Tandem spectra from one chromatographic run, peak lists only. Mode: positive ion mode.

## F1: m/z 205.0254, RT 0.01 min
	(184.971,45)
	(181.014,86)
	(174.986,103)
	(163.003,218)
	(156.976,34)
	(153.018,108)
	(144.992,237)
	(138.964,34)
	(135.008,216)
	(120.982,40)
	(116.998,238)
	(102.971,190)
	(98.986,534)
	(84.959,999)

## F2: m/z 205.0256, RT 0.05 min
	(184.970,90)
	(181.013,92)
	(174.986,186)
	(163.004,246)
	(156.976,70)
	(153.018,101)
	(144.993,353)
	(135.008,205)
	(120.982,59)
	(116.997,424)
	(102.972,182)
	(101.985,28)
	(98.986,565)
	(84.959,999)

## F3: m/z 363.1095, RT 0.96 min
	(279.067,487)
	(261.053,356)
	(243.044,114)
	(235.078,98)
	(219.018,58)
	(217.061,73)
	(210.044,74)
	(205.097,91)
	(198.995,67)
	(189.075,142)
	(188.071,999)
	(159.088,66)
	(147.061,58)
	(146.062,320)

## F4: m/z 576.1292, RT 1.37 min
	(416.085,207)
	(415.082,915)
	(397.071,381)
	(345.113,226)
	(327.103,237)
	(272.045,280)
	(255.038,109)
	(254.035,999)
	(236.024,412)
	(228.055,246)
	(218.013,160)
	(210.045,284)
	(192.034,175)
	(105.033,177)

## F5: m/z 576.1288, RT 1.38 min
	(416.085,196)
	(415.082,880)
	(397.071,389)
	(371.093,116)
	(345.113,247)
	(327.103,244)
	(272.045,293)
	(254.035,999)
	(236.024,402)
	(228.055,260)
	(218.013,140)
	(210.045,306)
	(192.034,167)
	(105.033,188)

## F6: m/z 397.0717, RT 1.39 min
	(327.104,56)
	(272.045,201)
	(255.039,75)
	(254.035,706)
	(236.024,282)
	(229.058,64)
	(228.055,800)
	(218.015,114)
	(211.049,91)
	(210.045,999)
	(192.034,604)
	(180.033,53)
	(174.023,213)
	(105.032,118)

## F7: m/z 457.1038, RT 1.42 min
	(415.083,308)
	(397.069,118)
	(345.113,145)
	(327.104,151)
	(296.058,101)
	(272.046,288)
	(255.037,103)
	(254.035,999)
	(236.025,446)
	(228.055,525)
	(218.015,140)
	(210.045,581)
	(192.034,328)
	(174.023,95)

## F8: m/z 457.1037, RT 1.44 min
	(415.082,308)
	(397.071,119)
	(345.113,100)
	(327.102,180)
	(296.055,69)
	(272.044,290)
	(255.039,115)
	(254.035,999)
	(236.024,360)
	(228.055,465)
	(218.014,123)
	(210.045,538)
	(192.034,294)
	(174.022,111)

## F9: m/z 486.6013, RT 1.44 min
	(472.043,77)
	(471.039,388)
	(457.053,33)
	(454.035,101)
	(453.029,350)
	(385.026,31)
	(383.081,39)
	(367.016,94)
	(348.993,29)
	(309.988,31)
	(254.034,63)
	(180.066,167)
	(106.036,76)
	(105.034,999)

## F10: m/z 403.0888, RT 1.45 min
	(344.069,26)
	(339.092,23)
	(295.104,53)
	(258.024,22)
	(228.053,30)
	(227.127,33)
	(225.114,41)
	(225.079,26)
	(225.034,122)
	(224.030,999)
	(214.037,58)
	(196.029,31)
	(162.058,29)
	(105.034,182)

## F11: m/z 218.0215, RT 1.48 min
	(210.045,999)
	(199.029,70)
	(198.044,136)
	(192.035,604)
	(183.035,95)
	(181.017,54)
	(180.035,181)
	(174.024,259)
	(165.022,62)
	(162.023,204)
	(106.039,63)
	(105.034,784)
	(95.049,134)
	(77.037,123)

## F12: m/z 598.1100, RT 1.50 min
	(438.066,104)
	(437.064,432)
	(434.054,123)
	(425.050,539)
	(420.056,224)
	(419.053,999)
	(416.048,495)
	(393.073,173)
	(354.033,136)
	(276.016,580)
	(258.006,183)
	(240.005,156)
	(202.048,218)
	(105.032,96)

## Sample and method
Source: Homo sapiens
Acquired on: impact
Method: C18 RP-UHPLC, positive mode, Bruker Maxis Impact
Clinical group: type 1 diabetes
Material: Urine
Title: SEED - Disease-associated microbial species, for disease diagnosis and preventionof Type I diabetes
